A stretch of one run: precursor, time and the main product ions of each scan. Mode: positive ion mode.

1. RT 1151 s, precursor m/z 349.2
[242.0, 6], [263.1, 5], [281.2, 23], [299.1, 33], [308.1, 8], [313.3, 42], [316.8, 4], [317.3, 23], [331.2, 100], [349.4, 6]

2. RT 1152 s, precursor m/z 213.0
[88.0, 21], [93.9, 41], [118.8, 57], [166.8, 73], [170.1, 28], [171.1, 23], [172.0, 18], [185.0, 23], [195.1, 100], [213.2, 22]

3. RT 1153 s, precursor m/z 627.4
[303.8, 51], [317.3, 40], [329.3, 100], [405.0, 63], [447.5, 32], [452.6, 29], [569.4, 61], [610.0, 45], [610.7, 37], [618.7, 34]

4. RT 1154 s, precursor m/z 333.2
[147.1, 14], [193.1, 9], [228.0, 15], [252.1, 100], [252.8, 13], [287.2, 10], [297.2, 18], [315.2, 67], [324.3, 16], [333.2, 14]

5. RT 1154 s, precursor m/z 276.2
[124.1, 17], [138.2, 22], [164.8, 14], [234.8, 100], [235.3, 47], [248.6, 14], [258.1, 20], [259.0, 25], [260.2, 16], [276.2, 25]

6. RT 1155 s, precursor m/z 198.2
[83.0, 24], [98.0, 17], [108.0, 13], [110.9, 18], [111.9, 12], [129.0, 13], [158.0, 100], [163.1, 17], [164.2, 12], [181.1, 64]

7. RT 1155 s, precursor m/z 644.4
[285.5, 38], [381.4, 100], [413.0, 34], [417.2, 33], [529.5, 19], [568.9, 23], [585.6, 25], [600.8, 29], [610.5, 24], [627.0, 90]

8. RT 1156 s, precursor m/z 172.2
[88.1, 18], [88.9, 6], [102.0, 11], [116.0, 9], [130.0, 14], [151.4, 78], [152.0, 4], [154.1, 4], [160.2, 40], [172.1, 100]

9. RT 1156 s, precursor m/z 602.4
[171.0, 23], [177.1, 10], [303.4, 8], [353.3, 6], [383.0, 6], [474.5, 8], [496.9, 7], [523.8, 7], [579.5, 13], [585.2, 100]

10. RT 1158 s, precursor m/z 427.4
[128.9, 36], [269.1, 100], [287.1, 55], [376.7, 6], [381.2, 16], [382.3, 19], [391.2, 10], [409.1, 18], [410.0, 9], [413.8, 12]

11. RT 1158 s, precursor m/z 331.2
[185.1, 12], [187.1, 12], [253.2, 13], [257.2, 8], [271.1, 9], [281.2, 21], [295.2, 15], [299.3, 64], [313.1, 100], [331.2, 11]

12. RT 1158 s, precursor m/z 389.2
[139.1, 27], [211.2, 16], [225.2, 30], [239.1, 20], [279.1, 18], [347.8, 30], [353.1, 15], [357.2, 19], [371.1, 100], [389.0, 62]

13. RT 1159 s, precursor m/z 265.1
[140.9, 14], [152.1, 17], [153.0, 24], [171.0, 60], [189.1, 21], [215.1, 36], [229.1, 14], [233.1, 33], [247.2, 33], [265.1, 100]

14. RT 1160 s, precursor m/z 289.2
[164.9, 13], [229.1, 28], [244.1, 11], [244.9, 11], [247.1, 55], [247.9, 16], [253.3, 16], [257.0, 12], [271.1, 100], [289.1, 14]

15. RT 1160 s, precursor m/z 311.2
[155.3, 2], [237.0, 38], [251.0, 3], [255.1, 44], [265.1, 3], [266.3, 2], [269.8, 2], [292.5, 3], [293.1, 100], [311.1, 6]

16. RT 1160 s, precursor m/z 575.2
[213.1, 6], [241.2, 7], [257.1, 36], [331.2, 13], [349.3, 25], [358.2, 7], [395.2, 20], [483.4, 6], [538.3, 5], [557.2, 100]

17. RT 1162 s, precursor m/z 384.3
[187.1, 31], [201.2, 48], [263.2, 41], [281.2, 50], [299.2, 100], [313.3, 64], [317.2, 55], [321.2, 23], [331.3, 85], [348.9, 37]

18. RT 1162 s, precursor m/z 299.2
[145.0, 89], [147.0, 16], [171.1, 26], [211.1, 16], [239.1, 19], [253.2, 39], [263.3, 47], [271.2, 17], [281.1, 100], [299.1, 23]

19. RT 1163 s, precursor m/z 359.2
[108.9, 7], [133.1, 4], [144.9, 6], [161.1, 10], [171.0, 5], [179.1, 3], [189.1, 15], [197.0, 4], [323.1, 4], [341.2, 100]

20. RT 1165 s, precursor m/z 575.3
[239.2, 24], [257.2, 26], [258.1, 9], [331.2, 22], [349.3, 23], [350.2, 52], [395.1, 33], [396.1, 20], [557.2, 100], [558.2, 97]

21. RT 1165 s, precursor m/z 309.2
[151.0, 3], [262.3, 1], [267.2, 1], [267.9, 2], [273.3, 4], [277.0, 1], [291.2, 100], [292.2, 11], [299.8, 2], [309.3, 24]

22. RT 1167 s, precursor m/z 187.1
[88.0, 11], [124.9, 11], [131.0, 22], [142.9, 7], [145.1, 7], [145.8, 36], [155.2, 14], [159.1, 6], [168.9, 10], [187.1, 100]

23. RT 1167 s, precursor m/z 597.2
[199.1, 6], [352.8, 5], [371.2, 87], [403.9, 4], [499.5, 5], [505.2, 5], [517.0, 17], [543.5, 6], [579.2, 100], [579.8, 9]

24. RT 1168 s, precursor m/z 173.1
[67.0, 7], [94.9, 74], [128.9, 14], [130.0, 8], [131.0, 17], [131.9, 59], [143.0, 34], [145.0, 100], [155.0, 25], [173.0, 82]

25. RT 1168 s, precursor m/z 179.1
[56.9, 87], [95.1, 4], [107.3, 5], [133.0, 10], [135.4, 6], [150.1, 7], [151.0, 100], [158.0, 5], [161.0, 20], [179.1, 40]

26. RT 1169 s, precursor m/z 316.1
[234.1, 15], [247.3, 11], [253.1, 16], [260.1, 13], [262.7, 15], [265.3, 16], [271.0, 31], [297.2, 19], [298.1, 13], [316.3, 100]

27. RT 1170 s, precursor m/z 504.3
[215.4, 5], [233.1, 12], [271.2, 6], [318.8, 7], [325.2, 51], [333.8, 14], [364.8, 8], [469.2, 100], [486.7, 53], [487.5, 9]

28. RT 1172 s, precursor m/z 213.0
[88.0, 17], [93.9, 20], [119.0, 34], [166.3, 16], [166.9, 81], [171.9, 22], [177.2, 15], [185.2, 20], [195.0, 100], [212.9, 20]

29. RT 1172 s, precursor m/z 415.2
[119.1, 100], [127.1, 14], [132.9, 23], [151.0, 9], [235.0, 9], [277.0, 15], [283.2, 8], [295.0, 65], [397.1, 24], [406.5, 10]

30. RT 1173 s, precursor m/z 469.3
[170.8, 19], [187.3, 22], [215.1, 100], [233.3, 22], [307.2, 94], [335.4, 27], [415.3, 83], [433.3, 29], [450.3, 29], [451.3, 89]

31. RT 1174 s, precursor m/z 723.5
[325.2, 86], [391.3, 44], [462.6, 79], [563.1, 100], [593.1, 31], [616.6, 34], [628.9, 80], [669.4, 26], [691.5, 36], [705.2, 97]

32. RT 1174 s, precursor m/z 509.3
[203.1, 100], [258.7, 55], [264.6, 96], [347.4, 95], [391.1, 62], [431.2, 65], [447.6, 65], [473.5, 98], [476.9, 72], [489.9, 64]

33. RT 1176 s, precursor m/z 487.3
[159.4, 62], [209.4, 47], [281.2, 64], [370.3, 60], [383.1, 45], [441.2, 99], [444.1, 75], [451.3, 91], [468.4, 52], [469.3, 100]

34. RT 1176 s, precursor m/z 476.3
[375.2, 41], [381.0, 31], [415.1, 62], [432.1, 40], [434.6, 32], [435.3, 28], [440.3, 49], [443.2, 62], [469.7, 43], [476.5, 100]

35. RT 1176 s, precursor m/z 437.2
[226.9, 16], [281.1, 93], [303.1, 71], [337.2, 18], [391.0, 53], [391.9, 21], [409.1, 100], [419.2, 17], [420.0, 25], [428.1, 16]

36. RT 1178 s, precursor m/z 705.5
[441.3, 14], [477.3, 6], [533.3, 6], [553.2, 6], [597.3, 8], [633.3, 13], [650.6, 7], [651.4, 12], [669.0, 33], [687.3, 100]

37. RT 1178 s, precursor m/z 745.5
[321.3, 5], [427.3, 2], [487.0, 3], [530.4, 3], [672.9, 7], [691.3, 6], [703.7, 3], [709.2, 10], [727.3, 100]

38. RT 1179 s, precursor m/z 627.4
[378.1, 25], [405.2, 34], [427.1, 22], [516.2, 53], [528.5, 21], [580.8, 71], [581.4, 63], [591.0, 89], [595.2, 26], [609.2, 100]

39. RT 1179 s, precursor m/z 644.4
[285.3, 51], [303.1, 100], [464.9, 21], [506.9, 11], [532.4, 12], [585.0, 10], [609.3, 12], [609.9, 18], [626.1, 22], [626.9, 18]

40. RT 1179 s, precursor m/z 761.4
[259.2, 32], [303.0, 86], [671.4, 15], [673.3, 24], [687.4, 13], [699.2, 17], [701.1, 14], [715.0, 17], [717.3, 16], [743.3, 100]

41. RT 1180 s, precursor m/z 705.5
[423.3, 12], [424.4, 23], [442.2, 10], [572.3, 24], [616.0, 20], [634.3, 22], [649.2, 11], [652.4, 50], [670.1, 71], [688.1, 100]

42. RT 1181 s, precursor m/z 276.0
[173.0, 9], [184.1, 12], [215.2, 12], [229.2, 13], [234.9, 100], [248.0, 8], [257.3, 16], [258.1, 62], [261.2, 10], [276.3, 15]

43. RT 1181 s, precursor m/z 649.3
[361.1, 5], [365.2, 3], [420.7, 2], [487.3, 100], [488.5, 12], [611.0, 3], [626.2, 4], [630.9, 8], [631.8, 4], [649.5, 7]

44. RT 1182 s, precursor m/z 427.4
[129.0, 41], [269.0, 100], [286.5, 8], [287.1, 23], [301.2, 10], [315.4, 6], [328.2, 4], [343.1, 7], [380.7, 6], [391.0, 7]

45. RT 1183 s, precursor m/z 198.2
[69.0, 10], [97.1, 11], [98.0, 18], [107.9, 23], [111.0, 12], [128.9, 12], [157.1, 17], [158.0, 100], [163.0, 12], [181.1, 46]

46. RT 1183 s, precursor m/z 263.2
[121.0, 21], [161.1, 10], [176.9, 10], [199.1, 13], [203.1, 10], [217.0, 31], [221.2, 23], [227.1, 31], [242.2, 11], [245.1, 100]

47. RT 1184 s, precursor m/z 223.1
[123.1, 1], [164.9, 9], [177.0, 21], [178.0, 100], [182.2, 1], [182.9, 15], [206.2, 2], [207.1, 3]

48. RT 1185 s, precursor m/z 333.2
[185.2, 9], [193.3, 12], [273.1, 8], [287.3, 8], [297.2, 18], [301.4, 7], [305.2, 6], [315.1, 100], [315.6, 6], [333.0, 21]

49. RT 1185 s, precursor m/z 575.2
[239.3, 9], [257.1, 21], [318.9, 21], [320.9, 28], [349.5, 10], [395.2, 13], [494.4, 13], [529.1, 10], [535.9, 9], [557.2, 100]

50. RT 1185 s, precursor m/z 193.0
[105.0, 2], [118.8, 8], [133.2, 3], [137.0, 9], [150.9, 2], [151.9, 100], [172.0, 19], [174.1, 13], [175.2, 8], [193.2, 4]

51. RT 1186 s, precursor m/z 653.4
[245.0, 26], [398.2, 20], [473.3, 60], [516.1, 25], [533.4, 14], [580.4, 11], [607.5, 16], [610.5, 12], [629.9, 10], [634.9, 100]

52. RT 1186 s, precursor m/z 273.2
[105.0, 10], [133.0, 55], [167.0, 45], [173.1, 14], [199.1, 8], [227.1, 12], [227.9, 100], [237.2, 14], [240.1, 5], [255.2, 46]

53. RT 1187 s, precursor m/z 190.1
[119.9, 6], [145.1, 6], [149.0, 100], [158.1, 7], [162.0, 11], [169.1, 30], [172.1, 32], [173.0, 25], [177.6, 6], [190.1, 31]

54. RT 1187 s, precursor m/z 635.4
[311.3, 33], [407.3, 16], [419.2, 45], [437.2, 52], [455.2, 100], [473.3, 24], [547.1, 13], [555.9, 10], [617.2, 15], [635.5, 17]

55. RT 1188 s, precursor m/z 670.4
[255.2, 7], [311.3, 5], [329.2, 100], [473.3, 45], [490.9, 38], [564.7, 4], [635.2, 65], [651.4, 26], [652.4, 40], [653.0, 4]

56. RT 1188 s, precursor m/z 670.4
[312.1, 32], [329.1, 31], [413.3, 27], [474.4, 100], [482.3, 28], [543.0, 12], [599.3, 15], [653.4, 19], [654.0, 30], [670.4, 25]

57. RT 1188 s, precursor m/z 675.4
[347.2, 3], [365.2, 6], [421.1, 1], [513.3, 100], [514.3, 12]

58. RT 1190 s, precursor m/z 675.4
[347.1, 2], [365.1, 7], [421.2, 3], [513.3, 100], [514.3, 27], [515.2, 1]

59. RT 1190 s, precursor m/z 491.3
[346.3, 34], [371.2, 100], [373.1, 16], [436.7, 16], [445.3, 60], [452.3, 33], [472.4, 31], [473.3, 84], [482.8, 32], [491.4, 56]

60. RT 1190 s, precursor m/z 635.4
[311.3, 40], [312.3, 45], [396.2, 10], [419.2, 21], [420.2, 44], [437.3, 13], [438.4, 38], [455.3, 30], [456.3, 100], [474.3, 22]

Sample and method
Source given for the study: sea water
Instrument: TSQ Vantage (Thermo Scientific)
Material: surface seawater
Method: reverse phase LC, TSQ Vantage SRM, ESI
Setting: coastal bay, surface water
Project: MetaboLights MTBLS293 - GNPS Metabolites from surface seawater collected in Narragansett Bay
